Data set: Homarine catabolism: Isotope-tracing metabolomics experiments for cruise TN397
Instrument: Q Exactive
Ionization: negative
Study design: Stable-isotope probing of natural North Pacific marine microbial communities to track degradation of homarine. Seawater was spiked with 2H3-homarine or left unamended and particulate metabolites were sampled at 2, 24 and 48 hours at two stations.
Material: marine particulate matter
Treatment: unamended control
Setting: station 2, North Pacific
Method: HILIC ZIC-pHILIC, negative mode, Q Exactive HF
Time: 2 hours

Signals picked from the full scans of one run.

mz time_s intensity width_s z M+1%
159.0300 1189 4.8e4 31 - -
214.0807 1191 8.4e4 27 - -
199.1701 1191 4.7e4 48 - -
135.9442 1194 2.9e5 114 - -
98.9657 1195 4.5e5 11 - -
119.0605 1195 5.1e4 37 - -
135.0303 1195 5.0e4 21 - -
122.0350 1196 2.9e5 7 - -
94.0400 1196 5.1e4 9 - -
115.0139 1196 5.0e4 14 - -
154.0614 1196 4.7e4 21 - -
126.0299 1196 4.6e4 7 - -
115.0291 1197 4.4e4 14 - -
61.0046 1197 4.9e4 7 - -
61.0361 1198 8.4e4 6 - -
174.9405 1201 4.5e4 36 - -
103.0390 1202 4.7e4 38 - -
98.9657 1204 4.7e5 11 - -
61.0272 1204 7.1e4 24 - -
214.0814 1205 6.4e4 11 - -
272.9244 1205 4.6e4 23 - -
190.0730 1207 5.3e4 12 - -
173.0826 1208 5.6e4 10 - -
122.0350 1209 3.2e5 12 - -
66.0085 1209 2.9e5 9 - -
149.0461 1209 1.2e5 9 - -
94.0036 1209 6.7e4 8 - -
160.0622 1209 5.3e4 8 - -
78.9177 1214 9.0e4 15 - -
118.9413 1214 5.0e4 11 - -
136.9392 1215 2.0e5 9 - -
98.9548 1215 1.6e5 6 - -
134.8937 1215 9.1e4 10 - -
152.9168 1215 5.7e4 10 - -
114.0551 1219 4.5e4 21 - -
137.9397 1220 1.3e5 126 - -
187.0621 1220 8.4e4 9 - -
73.0158 1220 5.5e4 44 - -
135.0303 1220 5.1e4 6 - -
158.0465 1220 5.0e4 7 - -
122.0349 1221 4.7e5 4 - -
145.0511 1221 4.5e5 7 1 9
148.0508 1221 4.3e5 7 - -
121.0509 1221 4.2e5 5 - -
120.0557 1221 4.0e5 7 - -
95.0240 1221 3.9e5 6 - -
134.0350 1221 3.9e5 7 - -
131.0354 1221 3.7e5 5 - -
163.0618 1221 3.6e5 6 - -
105.0448 1221 3.6e5 7 - -
66.0085 1221 3.0e5 5 - -
110.0349 1221 2.9e5 7 - -
130.0401 1221 2.9e5 7 - -
107.0240 1221 2.8e5 6 - -
118.0401 1221 2.8e5 6 - -
124.0507 1221 2.8e5 21 - -
133.0510 1221 2.7e5 7 - -
157.0512 1221 2.6e5 6 - -
90.0087 1221 2.5e5 6 - -
93.0083 1221 2.4e5 6 - -
159.0669 1221 2.3e5 6 - -
150.0665 1221 2.2e5 7 - -
175.0619 1221 2.1e5 5 - -
121.0397 1221 1.9e5 7 - -
125.0347 1221 1.9e5 7 - -
171.0669 1221 1.9e5 6 - -
108.0193 1221 1.8e5 6 - -
147.0668 1221 1.7e5 6 - -
84.0192 1221 1.7e5 4 - -
65.9974 1221 1.4e5 6 - -
149.0460 1221 1.4e5 7 - -
114.0186 1221 1.4e5 23 - -
162.0666 1221 1.4e5 8 - -
177.0775 1221 1.3e5 6 - -
152.0457 1221 1.3e5 5 - -
69.0082 1221 1.3e5 7 - -
189.0778 1221 1.1e5 7 - -
186.0780 1221 1.1e5 6 - -
116.0244 1221 1.1e5 11 - -
138.0664 1221 1.1e5 7 - -
67.0289 1221 1.1e5 7 - -
133.0398 1221 1.0e5 6 - -
89.0134 1221 9.6e4 6 - -
160.0509 1221 9.2e4 10 - -
144.0558 1221 9.2e4 5 - -
172.0622 1221 9.2e4 6 - -
135.0555 1221 8.8e4 6 - -
202.0732 1221 8.5e4 4 - -
123.0190 1221 8.5e4 7 - -
76.0028 1221 8.2e4 10 - -
146.0351 1221 8.2e4 6 - -
173.0462 1221 8.1e4 9 - -
98.0349 1221 8.1e4 7 - -
146.0715 1221 8.1e4 9 - -
164.0459 1221 8.0e4 12 - -
137.0460 1221 7.8e4 7 - -
160.0621 1221 7.8e4 7 - -
166.0616 1221 7.8e4 13 - -
161.0462 1221 7.4e4 5 - -
150.0300 1221 7.4e4 7 - -
